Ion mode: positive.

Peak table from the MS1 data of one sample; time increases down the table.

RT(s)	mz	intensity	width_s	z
1064	735.794	1.6e1	6	-
1065	674.657	4.7e1	4	-
1065	822.514	4.4e1	5	-
1065	540.552	3.5e1	5	-
1065	441.309	3.4e1	3	-
1065	553.546	2.7e1	5	-
1065	990.780	1.7e1	5	-
1065	1317.739	1.6e1	5	-
1065	600.550	3.0e1	3	-
1065	510.509	2.9e1	6	-
1065	977.790	2.7e1	11	-
1065	589.550	2.5e1	7	-
1065	773.831	2.5e1	4	-
1065	1353.738	2.2e1	3	-
1065	500.509	1.5e1	3	-
1066	565.549	3.2e1	6	-
1066	526.545	2.9e1	4	-
1066	626.574	2.1e1	3	-
1066	521.489	1.7e1	6	-
1066	635.635	4.0e1	8	-
1066	638.674	3.7e1	4	-
1066	273.170	3.6e1	5	-
1066	574.540	3.4e1	4	-
1066	597.625	2.6e1	4	-
1066	532.493	2.5e1	5	-
1066	680.705	2.4e1	5	-
1066	653.672	2.0e1	5	-
1066	1211.742	1.7e1	4	-
1067	650.659	4.9e1	14	-
1067	536.521	4.7e1	6	-
1067	938.781	4.5e1	2	-
1067	581.594	2.9e1	6	-
1067	549.523	2.7e1	3	-
1068	623.634	3.6e1	5	-
1068	649.650	4.1e1	4	-
1068	651.669	3.7e1	4	-
1070	163.994	2.4e1	8	-
1071	124.959	3.4e1	5	-
1071	518.750	1.9e1	3	-
1071	142.962	3.5e1	3	-
